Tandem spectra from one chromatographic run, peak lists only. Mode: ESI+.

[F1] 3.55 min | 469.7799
462.2621|14.0
461.7675|46.1
461.2690|66.9
458.7888|51.4
451.2776|11.4
450.2725|34.6
298.1715|13.7
276.1549|16.3
243.1555|32.8
232.1304|44.0
221.1373|29.8
219.1225|11.1
210.1156|34.6
199.1251|13.0
188.1025|80.3
178.1158|11.7
177.1135|73.7
166.0887|48.0
155.0972|16.8
144.0780|59.7
133.0853|100.0
89.0587|78.6

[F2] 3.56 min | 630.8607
623.3511|32.0
622.8517|73.1
622.3495|100.0
620.8718|10.7
620.3751|24.7
619.8746|43.3
612.3605|9.3
611.8618|16.8
611.3553|32.1
481.2650|7.7
437.2360|13.1
393.2077|11.8
349.1843|9.3
327.2001|7.5
305.1569|10.9
283.1723|7.0
261.1306|10.1
217.1046|7.1
177.1119|21.8
133.0853|52.9
89.0591|55.9
87.0416|7.0

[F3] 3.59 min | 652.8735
652.8754|53.7
650.8995|10.4
650.3995|13.4
645.3639|23.5
644.8647|55.7
644.3607|100.0
642.8854|18.5
642.3844|30.7
641.8839|50.1
634.3777|6.5
633.8759|17.0
633.3715|22.3
481.2586|10.0
437.2343|10.2
419.2294|6.6
393.2124|10.0
349.1828|8.8
283.1761|7.7
243.1226|6.7
177.1117|25.7
133.0853|52.2
89.0588|37.4

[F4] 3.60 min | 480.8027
479.2371|7.1
472.2888|9.5
309.1859|7.1
283.1782|6.9
265.1658|10.4
243.1540|15.9
221.1399|22.2
210.1204|10.8
199.1241|18.8
188.1027|7.1
177.1131|55.0
166.0909|15.4
155.0988|25.4
146.0910|6.2
144.0791|6.9
134.0870|11.0
133.0854|100.0
124.0799|15.2
102.0681|7.8
89.0592|82.1
87.0423|8.2
80.0542|6.9

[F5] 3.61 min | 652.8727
652.8713|44.8
650.4005|10.2
645.3716|14.2
644.8673|53.2
644.3610|62.7
642.8838|9.9
642.3868|26.6
641.8812|40.0
633.8691|10.6
633.3762|16.3
481.2601|16.8
437.2346|10.5
393.2050|16.4
283.1749|16.5
243.1210|12.1
239.1472|9.9
221.1377|10.6
195.1210|10.4
177.1133|31.8
133.0851|100.0
89.0582|57.1
87.0434|24.3

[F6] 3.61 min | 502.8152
501.2614|20.1
494.3078|13.3
309.1869|4.8
265.1629|13.5
243.1500|11.1
232.1297|6.0
222.1403|4.9
221.1377|37.3
219.1220|5.9
210.1126|9.1
199.1259|10.7
188.1039|13.4
177.1114|49.0
166.0875|13.2
155.0992|11.8
144.0775|11.9
133.0847|100.0
131.0694|7.5
102.0682|8.7
90.0614|5.8
89.0587|94.4
87.0419|12.8

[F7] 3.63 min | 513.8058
513.8010|17.1
506.2963|13.8
505.7957|23.1
505.2905|57.3
503.3174|23.0
502.8107|26.8
494.3009|25.8
276.1545|9.9
254.1396|16.3
232.1295|29.7
221.1381|24.9
210.1178|24.8
188.1033|15.3
177.1108|45.3
166.0891|13.4
155.1023|9.1
144.0784|12.0
134.0895|12.0
133.0851|89.9
124.0802|7.3
117.0922|6.6
89.0589|100.0

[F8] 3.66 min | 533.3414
533.3418|14.9
527.8087|19.4
527.3065|73.9
525.3311|39.5
524.8311|52.2
519.2464|25.9
516.8078|15.2
516.3098|16.0
276.1533|11.6
254.1387|13.1
232.1297|14.7
221.1379|38.8
210.1154|18.5
193.0488|100.0
188.1014|24.6
177.1120|64.4
175.0953|12.2
166.0900|14.9
144.0768|13.6
133.0850|99.4
124.0812|12.2
89.0593|76.2

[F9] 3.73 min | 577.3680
577.3666|40.3
571.8466|15.8
571.3356|31.0
569.8560|10.0
569.3573|32.4
568.8572|55.7
563.2698|20.7
560.3489|12.1
265.1686|8.6
254.1423|8.3
243.1502|8.5
237.0764|11.2
232.1312|13.5
210.1158|16.2
194.0513|8.2
193.0486|100.0
177.1115|49.9
166.0909|7.5
149.0225|19.6
133.0846|79.2
89.0591|82.4
87.0422|9.9

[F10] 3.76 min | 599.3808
599.3838|46.4
597.3028|11.8
594.3495|9.0
593.8480|17.0
593.3467|47.2
591.8707|19.9
591.3700|32.9
590.8710|53.7
582.3480|14.7
298.1720|10.3
274.1838|12.7
265.1639|13.1
221.1353|20.5
210.1133|12.8
199.1230|13.6
188.0997|10.1
177.1110|57.1
166.0914|11.3
155.1015|13.3
144.0749|14.7
133.0852|90.5
89.0589|100.0

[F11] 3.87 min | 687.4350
687.4360|100.0
684.3893|7.7
681.9092|20.3
681.4048|20.3
679.4203|37.5
678.9196|39.4
393.2128|8.0
295.6950|12.6
265.1588|11.2
260.1201|7.4
243.1518|11.5
221.1393|20.3
177.1113|67.8
166.0906|12.6
157.0889|10.1
144.0778|14.7
134.0887|8.5
133.0845|68.3
124.0819|8.8
102.0666|19.7
89.0592|92.3
87.0401|8.2

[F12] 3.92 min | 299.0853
299.0861|40.6
297.2429|2.4
297.1643|4.0
282.1747|3.3
281.2241|2.5
280.1337|2.3
254.2278|2.6
183.0320|4.4
182.0282|66.6
165.0991|2.3
164.0731|2.5
148.0203|6.7
142.0145|2.7
141.0191|6.7
140.0161|100.0
118.0629|6.6
117.0572|30.7
86.0951|2.9

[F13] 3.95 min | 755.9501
755.9573|100.0
753.9803|53.9
753.4811|91.3
748.4121|7.9
747.9326|11.0
747.4471|23.6
745.4634|16.3
744.9605|40.6
692.8214|9.1
617.3151|10.2
579.2148|8.1
327.2242|16.8
253.0996|8.3
221.1405|23.4
200.0892|8.7
193.0521|27.6
177.1112|15.3
144.0767|7.6
133.0843|54.3
124.0826|8.5
117.0897|9.3
89.0580|44.8

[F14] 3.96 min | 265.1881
265.1890|100.0
248.1893|3.2
247.1164|2.5
244.1810|4.6
243.1309|2.2
231.1634|2.1
218.1151|3.1
207.1239|2.9
200.0856|2.3
199.1453|3.0
197.1622|2.1
196.0471|2.4
183.0682|2.1
174.9967|2.2
174.1197|2.3
149.0168|2.0
146.0520|2.2
135.0439|2.5
98.0924|2.5
97.0643|2.6
91.0532|2.4
86.0975|2.6

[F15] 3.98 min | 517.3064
498.2881|13.3
481.2842|7.8
480.2780|35.2
464.2708|8.2
463.2713|30.2
462.2674|100.0
338.2571|8.3
337.2523|29.4
319.2415|12.2
243.1721|4.7
227.1796|7.5
227.1445|9.8
221.1374|4.7
213.1635|5.3
209.1344|6.5
208.0645|8.0
199.1475|8.0
183.1157|5.5
177.1122|7.2
133.0850|18.9
126.0215|18.4
89.0593|14.0

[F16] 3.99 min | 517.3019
499.2944|4.7
498.2860|12.4
481.2810|9.2
480.2792|33.7
464.2660|5.7
463.2697|28.7
462.2675|100.0
338.2574|8.1
337.2519|29.2
319.2419|11.0
227.1784|8.7
227.1427|7.2
213.1631|7.0
209.1311|6.6
208.0626|7.5
199.1482|6.1
185.1333|6.9
177.1115|10.1
133.0843|16.2
126.0216|18.2
102.0674|8.0
89.0594|12.7

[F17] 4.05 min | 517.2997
499.2854|4.8
498.2867|11.5
482.2845|4.6
481.2845|9.7
480.2771|27.1
464.2697|12.0
463.2695|29.3
462.2679|100.0
338.2552|7.3
337.2521|29.0
319.2419|9.1
248.0949|3.1
227.1788|4.0
227.1420|14.4
213.1638|8.1
211.1452|7.4
209.1327|8.4
208.0649|10.6
199.1459|5.9
159.1155|3.2
145.1027|4.4
126.0223|19.4

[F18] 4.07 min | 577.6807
327.1999|5.8
283.1746|7.9
276.1532|6.4
265.1658|15.1
243.1497|20.9
221.1378|32.1
210.1153|11.3
199.1243|17.6
190.1192|10.5
177.1115|75.6
166.0872|6.3
155.1006|35.0
146.0916|27.5
134.0892|11.3
133.0849|100.0
131.0710|5.7
124.0782|12.4
117.0926|15.2
102.0665|28.2
89.0583|72.1
87.0415|6.4
80.0546|14.8

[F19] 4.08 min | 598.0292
594.6848|10.7
585.0304|8.5
437.2413|10.0
265.1675|15.0
254.1391|13.5
243.1539|24.4
221.1397|26.3
210.1159|16.5
199.1246|16.4
188.1030|10.4
178.1163|11.4
177.1122|68.5
166.0876|10.9
155.0973|15.2
146.0938|13.0
144.0754|11.5
133.0848|91.0
124.0806|14.3
117.0919|9.9
102.0663|11.6
89.0589|100.0
87.0458|13.6

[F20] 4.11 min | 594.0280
592.3076|7.1
574.9874|7.1
498.4065|10.4
483.7307|6.8
477.2195|9.3
353.2284|7.0
340.6705|7.1
309.1882|8.5
243.1574|10.6
221.1366|39.1
199.1233|20.1
178.1121|11.2
177.1134|50.1
166.0869|6.8
158.0966|8.1
155.1020|8.7
133.0852|100.0
124.0804|38.1
102.0686|19.9
91.0738|7.0
89.0584|79.1
80.0545|21.4

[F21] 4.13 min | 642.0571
636.7286|13.9
466.3357|10.7
412.2832|31.6
298.1735|12.2
279.8171|10.6
265.1620|18.3
243.1515|12.9
221.1366|45.5
199.1234|20.7
188.1024|12.7
177.1133|44.0
168.1090|17.5
166.0852|10.1
163.0603|10.6
155.0977|11.4
146.0930|22.3
145.0490|12.4
144.0768|21.8
133.0870|100.0
124.0816|15.4
89.0587|60.2
87.0428|17.4

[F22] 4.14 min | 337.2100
337.2075|100.0
335.2110|12.9
335.1837|5.7
335.0710|6.8
320.1915|6.8
294.2551|7.8
282.1945|8.1
267.9980|7.2
260.1753|6.2
238.1428|29.0
234.1445|6.1
225.1044|6.2
215.0735|6.1
194.1465|6.4
187.0600|6.2
183.0935|5.9
165.1507|5.7
158.0428|5.3
152.0626|10.0
140.0655|9.7
128.0787|6.4
86.0538|8.3

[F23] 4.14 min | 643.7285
642.0553|11.5
638.3707|10.3
636.3845|10.1
412.2838|10.5
265.1650|11.3
254.1489|9.6
244.1653|10.6
243.1496|31.6
221.1329|14.8
201.1168|9.2
199.1237|22.5
177.1103|41.5
168.1084|13.3
166.0904|17.1
159.1010|12.0
133.0854|100.0
131.0685|12.2
124.0829|14.5
117.0893|13.8
102.0667|10.1
89.0587|55.1
87.0424|14.8

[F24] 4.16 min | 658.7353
656.7606|10.8
656.3347|18.3
653.3869|11.6
643.4161|11.3
642.4114|29.6
525.2978|9.9
500.2962|9.6
463.2850|11.6
316.1548|14.0
221.1398|30.4
207.0895|10.4
199.0894|18.1
184.1361|20.0
177.1104|28.9
166.0912|35.4
165.0974|11.8
156.1400|20.7
155.0990|22.2
133.0840|100.0
124.0787|11.1
117.0905|11.6
89.0600|77.6

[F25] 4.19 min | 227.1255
227.1258|100.0
213.0842|7.9
209.1476|18.8
196.1350|7.1
170.0254|9.8
168.0440|6.0
154.9383|6.8
144.1082|10.1
144.0416|5.4
116.0456|5.7
97.0634|6.2
84.0812|7.3
83.0812|5.4

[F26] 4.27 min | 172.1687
172.1711|100.0
165.1200|9.2
148.0225|6.9
146.9883|5.4
102.0926|28.5
89.9358|9.9

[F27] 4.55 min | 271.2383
271.2394|7.5
253.2299|2.2
199.1514|11.2
198.1494|100.0
187.1814|8.1
171.1586|7.0
170.1545|86.4
87.0984|2.5
86.0954|59.4

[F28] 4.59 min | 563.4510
294.2229|14.2
293.2202|100.0
177.1111|5.0
168.1097|2.1
155.1002|3.5
146.0930|4.8
133.0875|5.4
124.0793|4.3
89.0593|10.2
80.0534|2.0

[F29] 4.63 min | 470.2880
470.2921|76.8
453.0916|8.4
409.2219|9.9
375.2932|12.1
358.2910|9.9
357.2797|82.6
300.2625|13.9
289.2126|9.5
287.2479|11.3
286.2497|100.0
286.0677|12.4
272.2336|36.4
261.1764|8.6
247.0999|11.3
240.1660|9.1
208.1546|7.7
201.1639|9.7
195.1418|7.7
189.1619|9.9
140.0670|10.8
127.0796|7.9
86.0952|24.1

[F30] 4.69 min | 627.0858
627.0874|40.5
625.0327|19.5
624.3574|16.8
624.0322|100.0
623.9514|8.8
623.0402|17.8
513.1063|11.5
469.0735|8.8
413.0433|9.9
395.9756|12.2
372.2001|10.5
292.9153|11.5
277.1668|10.5
222.0679|9.0
199.1261|17.2
185.1038|15.1
177.1097|18.4
133.0848|26.0
124.0809|17.6
121.0166|11.3
89.0584|9.4
87.0414|10.3

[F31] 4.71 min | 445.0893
428.0590|11.2
412.2901|7.6
402.0699|6.8
379.7426|6.6
331.2021|9.1
304.0569|7.4
297.1327|10.2
276.0716|7.0
269.1473|6.1
241.2146|7.8
239.1771|12.7
238.1384|7.4
227.1160|9.3
165.9839|6.8
165.0932|7.4
140.0214|7.4
133.1046|6.6
133.0618|13.5
121.1045|6.3
121.0279|100.0
115.9612|6.1
95.0840|6.8

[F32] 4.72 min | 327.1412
327.1396|100.0
310.1727|4.3
292.2108|4.3
262.1687|5.8
255.0625|4.8
253.0712|11.0
242.0962|4.3
224.0377|4.3
209.1154|5.0
208.1557|4.3
199.8183|5.2
196.0792|4.2
185.1515|8.3
174.0878|5.7
172.0988|5.2
162.1145|5.5
149.1142|4.8
136.0753|4.8
126.0246|4.3
117.0709|4.8
100.0722|4.7
85.0275|18.3

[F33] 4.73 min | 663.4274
663.4286|3.4
661.4031|2.5
500.3059|3.4
345.2109|3.8
344.2113|20.2
343.2084|100.0
309.1704|2.8
222.1486|2.4
221.1384|6.7
219.1236|3.0
199.1243|5.1
183.1361|4.9
177.1078|11.8
168.1048|4.7
166.0926|2.8
155.1025|3.3
146.0965|5.0
133.0850|11.1
121.1005|2.3
117.0893|4.2
102.0683|5.3
89.0585|10.7

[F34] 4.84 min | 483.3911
483.3920|36.8
481.3060|12.8
481.2474|13.0
481.2052|7.0
435.4563|7.9
401.3374|6.2
365.3345|7.0
301.2693|23.5
300.2640|100.0
288.2049|8.2
287.2494|30.6
287.1554|5.8
286.2480|96.4
276.7933|7.5
198.1499|6.5
184.1325|17.5
170.1522|14.2
156.1371|13.7
139.0482|6.0
134.9249|6.0
103.1253|14.7
86.0958|28.6

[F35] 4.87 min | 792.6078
345.3005|2.1
344.2987|17.1
343.2954|77.4
241.2354|16.3
240.2323|100.0

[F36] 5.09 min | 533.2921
533.2918|100.0
531.3148|11.2
471.3406|5.8
457.4891|5.3
396.1082|5.1
393.1523|5.4
388.1373|5.3
384.1320|4.6
364.1609|4.3
359.2677|5.0
347.0914|7.9
337.1837|6.5
320.1545|4.6
261.1380|4.7
178.1064|4.3
166.1330|4.2
158.0680|4.4
143.0370|4.8
133.9646|4.8
133.0856|7.1
118.0474|4.4
86.0950|5.1

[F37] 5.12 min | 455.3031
418.7331|6.6
413.6544|7.1
396.2810|6.6
373.1341|13.4
295.0222|8.5
289.0784|6.6
280.2669|6.8
275.1345|8.7
273.2359|6.6
242.1979|8.7
241.1904|100.0
240.1861|34.4
226.0919|8.2
217.1295|31.1
215.0573|7.3
198.1242|13.2
197.1636|9.6
197.1289|24.7
175.0615|8.5
153.1001|16.0
149.1407|9.4
123.0816|11.1

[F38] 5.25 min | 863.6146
434.3163|6.5
433.3135|24.9
432.3106|100.0
415.3005|4.1
414.3014|10.9
387.0977|2.3
357.2816|2.5
340.2737|3.8
339.2667|19.3
321.2584|3.8
213.1640|3.4
201.1621|2.2
161.1294|2.8
145.0997|2.8
76.0397|5.1

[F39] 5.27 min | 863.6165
783.4302|3.6
645.1927|2.7
598.3061|3.0
434.3225|7.9
433.3119|44.9
432.3136|100.0
414.2950|6.0
379.3058|2.7
340.2722|7.5
339.2699|20.7
321.2585|5.5
297.2179|3.4
278.1783|4.7
243.1858|3.2
239.1760|4.6
213.1605|2.8
205.1574|4.2
173.1365|4.4
163.0600|3.9
161.1355|2.7
151.1164|3.1
76.0395|7.0

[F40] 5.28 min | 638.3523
463.3257|56.4
462.3250|100.0
444.3116|10.0
425.3336|11.2
387.2863|27.7
343.1313|21.1
324.2510|11.4
319.1985|11.4
315.2842|9.4
314.2747|17.3
313.2718|41.2
312.2561|16.3
294.2139|11.4
259.1662|15.5
205.1198|10.2
191.1068|22.5
175.0756|11.8
165.0898|26.3
162.1350|9.6
152.0803|11.6
151.0739|91.2
123.1169|13.3

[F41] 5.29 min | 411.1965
411.2005|100.0
409.2202|30.9
389.1227|5.3
385.0281|4.5
379.1548|4.9
367.2841|3.9
352.1844|5.6
351.1835|16.8
349.2030|9.5
325.1078|4.9
308.2565|4.7
304.1135|4.5
291.1529|10.3
289.1782|6.1
284.3439|4.2
282.2482|5.3
229.2257|5.9
163.1306|4.2
150.1252|3.9
119.0855|3.8
119.0653|3.8
101.0242|4.3

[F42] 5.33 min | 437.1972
437.1916|100.0
435.3537|12.0
430.1389|11.4
423.1613|8.9
409.1452|11.4
406.1602|13.9
390.9771|9.6
381.2924|10.8
369.1412|9.3
352.1393|13.6
351.0788|9.3
314.6982|8.9
299.2415|11.1
293.1785|9.9
264.1862|8.3
250.1833|9.3
216.1447|14.8
149.1391|9.9
123.0434|13.9
122.0772|8.6
117.0924|8.9
85.0277|8.6

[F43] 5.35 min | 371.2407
371.2414|100.0
369.2870|4.5
369.1820|3.5
355.1943|2.9
353.3160|3.1
351.3541|4.8
348.1142|4.4
348.0000|4.7
296.1534|2.8
273.1933|5.2
268.2585|14.7
218.0902|4.3
203.1866|3.7
202.1143|3.3
176.0282|4.1
173.0629|3.2
169.0639|3.3
160.1200|3.9
154.0907|2.8
143.0747|3.5
95.0853|5.3
81.0657|4.3

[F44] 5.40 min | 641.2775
641.2767|100.0
639.3018|41.8
638.3065|8.0
583.2610|9.0
581.2582|33.8
579.2870|9.3
521.2432|13.8
519.2545|10.8
446.3706|10.5
445.3579|7.5
443.3652|9.0
427.3571|9.6
412.8213|7.2
313.2714|9.6
259.1661|9.3
204.0759|8.2
199.1490|23.1
187.1297|7.0
165.0902|66.7
155.0089|9.3
151.1518|6.7
89.0589|9.8

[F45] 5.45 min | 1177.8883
787.5980|4.1
786.5894|9.1
785.5875|33.2
749.5791|2.9
731.3597|3.1
550.2519|3.0
472.2330|2.9
399.1905|4.6
393.1768|3.0
375.2918|16.9
358.2838|23.3
357.2797|100.0
357.2219|3.5
339.2692|5.7
321.2603|2.8
297.2424|6.6
275.1998|5.9
261.1877|4.1
247.1656|3.0
243.2066|3.8
215.1825|4.8
195.1383|3.8

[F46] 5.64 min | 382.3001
382.2948|100.0
380.2947|1.8
366.3278|1.7
365.2910|1.7
364.2387|5.7
348.9768|2.0
292.1820|1.7
281.2472|1.7
280.1176|1.7
255.1624|6.0
235.1653|2.3
184.2002|2.5
183.1150|2.1
153.1254|2.6
151.0664|1.8
123.1130|3.2
113.1316|2.3
100.1106|2.9
97.1029|2.7
91.0570|2.2
89.0571|2.8
85.0294|6.5

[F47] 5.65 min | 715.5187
713.4775|10.6
712.3912|13.4
657.3110|10.9
624.0831|15.2
619.4394|43.5
573.3643|11.2
411.2910|13.4
405.1688|13.4
392.2202|17.0
372.1648|12.5
371.1587|41.9
349.2587|14.3
291.2178|41.3
233.1720|77.5
200.0979|10.3
199.0285|11.9
175.1325|68.4
175.0938|13.7
173.1161|14.3
118.0906|20.1
117.0898|100.0
86.0961|17.0

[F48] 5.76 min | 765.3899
765.3896|100.0
763.5234|6.8
688.5151|11.9
585.3220|6.4
527.2699|6.8
445.2536|6.0
402.3145|6.4
401.3634|7.2
369.2795|7.6
367.2267|11.7
351.1799|7.8
263.0521|6.0
251.1859|7.0
225.1647|6.4
188.1162|7.2
177.1082|7.4
164.1087|6.0
149.1299|6.4
131.0899|6.0
127.1436|6.2
122.0566|8.8
89.0559|17.9

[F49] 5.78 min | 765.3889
765.3884|100.0
761.4467|7.4
709.4858|7.9
707.3324|12.5
704.3646|7.4
703.4320|7.6
686.5217|8.3
685.5084|8.3
506.9713|7.6
451.2112|6.7
433.2101|8.8
402.2429|6.7
366.0977|6.7
278.1639|10.4
271.2126|13.2
240.2389|9.2
233.0680|6.7
185.0444|7.6
177.0383|7.4
133.0833|14.6
127.0436|6.9
81.0701|9.7

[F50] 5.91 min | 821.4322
821.4330|100.0
818.4728|13.5
784.9753|14.2
759.4028|15.2
665.5212|12.2
646.4050|20.3
645.4064|29.7
584.4639|12.2
477.2722|22.3
476.2679|47.3
470.3723|30.7
469.3685|56.4
433.2414|13.5
414.2947|11.8
395.2266|12.5
351.6777|12.8
313.3350|12.8
313.2767|22.0
229.1610|13.2
166.0933|14.9
165.0917|20.6
89.0583|17.9

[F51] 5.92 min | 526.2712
526.2732|100.0
523.2892|27.9
511.3856|14.1
466.2523|19.0
465.2447|67.2
463.2718|12.0
411.1606|14.9
406.2323|38.7
405.2227|45.1
403.2482|9.9
345.2035|58.1
339.2920|13.8
338.8065|9.5
327.1932|11.8
204.1845|9.5
203.1777|23.6
147.1153|26.4
133.1019|18.6
133.0847|11.2
121.1003|21.9
119.0883|10.8
89.0618|13.2

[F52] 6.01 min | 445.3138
445.3135|100.0
443.1499|1.4
432.1552|1.4
413.2052|1.3
373.2745|1.3
293.2996|1.5
281.7164|1.1
256.1685|1.4
253.1085|1.2
244.9833|1.2
241.2788|1.4
228.0145|1.2
225.1622|1.2
204.1813|1.9
189.1642|1.4
189.1316|1.3
177.0895|3.5
166.0957|3.9
165.0901|28.5
137.0607|2.4
127.1078|1.2
117.0770|1.6

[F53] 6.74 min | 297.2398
297.2406|100.0
295.2414|3.9
280.2774|4.5
279.1932|3.9
240.2256|5.7
155.0788|4.5
141.1257|5.9
139.1202|7.3
95.0850|4.5
84.0805|4.3

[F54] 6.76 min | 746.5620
746.5635|100.0
722.1205|5.9
697.4504|5.7
672.3906|5.6
443.3368|5.9
364.1689|5.9
333.2384|7.3
327.2809|5.5
291.1717|5.7
283.1709|5.9
279.8375|6.3
275.7070|7.2
229.2184|5.5
221.1409|6.4
184.0735|10.4
177.1091|9.1
171.1198|9.7
146.0891|5.7
133.0872|22.6
113.1308|15.6
89.0589|13.2
87.0425|15.8

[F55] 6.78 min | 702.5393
702.5396|100.0
700.4388|8.7
699.9608|5.6
699.4208|8.4
555.0311|5.5
416.0605|5.3
407.2028|5.3
291.2267|6.0
283.1746|5.6
265.1668|9.8
243.1455|10.4
242.2923|5.6
221.1386|8.8
177.1129|22.3
173.1340|6.3
155.0971|5.7
146.1016|7.4
144.0762|6.7
133.0847|21.4
124.0815|9.7
117.0906|12.5
89.0579|25.6

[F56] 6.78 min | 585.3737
585.3733|100.0
583.3952|28.8
583.3328|15.1
583.1046|6.5
582.8987|31.1
582.3327|32.3
574.8862|9.9
574.3824|13.1
523.3094|5.8
522.3121|10.2
483.2820|10.4
345.2454|6.9
232.1271|9.6
221.1373|10.4
210.1170|5.3
177.1120|12.9
166.0910|10.4
144.0783|5.3
133.0843|28.2
127.1463|5.4
105.0668|5.3
89.0593|23.9

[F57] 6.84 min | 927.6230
927.6228|100.0
925.6863|1.0
925.4784|11.9
924.6696|4.1
924.6005|0.7
924.5060|1.4
923.6686|9.7
923.4918|2.0
922.6440|0.8
866.4727|1.8
865.4579|2.4
805.4236|1.4
745.4180|1.0
686.3957|0.9
685.4010|2.0
626.3810|1.4
625.3666|1.7
302.3001|0.9
177.1104|0.8
134.0890|0.9
133.0859|1.7
89.0564|1.8

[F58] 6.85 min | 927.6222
927.6237|100.0
925.6831|1.9
925.4758|16.7
925.4029|1.0
924.6708|4.3
924.4957|1.6
923.6656|10.9
923.4938|2.8
866.4629|1.1
865.4512|1.4
863.4960|1.2
806.4360|0.9
805.4302|2.2
745.4142|1.2
685.3767|1.0
626.3661|0.7
625.3666|1.6
505.3289|1.3
177.1125|1.7
133.0831|1.8
89.0597|3.8
87.0456|0.9

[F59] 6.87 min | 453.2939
453.2931|100.0
442.7996|4.2
442.3031|3.3
419.2273|2.0
352.2030|2.5
351.6991|1.9
351.1945|3.6
333.1902|2.8
283.1666|1.8
276.1598|2.5
232.1331|4.9
210.1188|6.8
199.1261|2.9
188.1019|11.9
177.1116|8.1
166.0896|5.9
155.0989|3.4
144.0790|3.2
133.0848|15.5
89.0579|12.7
83.0870|1.7
80.0561|2.5

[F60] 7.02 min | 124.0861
124.0857|100.0
109.9409|4.5

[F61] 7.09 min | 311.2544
311.2574|100.0
309.1297|4.7
302.1281|7.0
275.2673|8.9
275.2327|5.6
267.1182|7.0
231.1273|5.9
222.1824|6.1
203.1186|10.0
192.0886|7.5
183.1383|5.9
183.0941|5.3
173.0995|5.3
164.9377|8.9
149.0683|7.5
141.1297|4.7
95.0830|5.3
84.0807|8.1

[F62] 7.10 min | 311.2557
311.2540|100.0
309.3106|3.8
309.2593|6.6
309.1335|8.6
283.1495|4.4
258.0990|3.2
233.2097|5.4
205.1066|4.6
200.8627|5.0
192.7849|5.6
158.0802|4.6
150.0565|3.6
135.1160|5.0
133.9163|4.8
133.0835|4.4
127.1496|10.2
125.1324|4.4
123.1093|4.2
109.1043|5.4
95.0835|4.8

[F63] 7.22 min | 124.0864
124.0859|100.0
83.0561|5.3

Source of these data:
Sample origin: Homo sapiens
MS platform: maXis
Study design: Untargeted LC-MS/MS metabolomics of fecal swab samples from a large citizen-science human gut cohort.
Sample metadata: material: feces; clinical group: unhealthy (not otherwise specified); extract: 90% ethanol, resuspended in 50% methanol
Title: AmericanGut3K dataset
Accession: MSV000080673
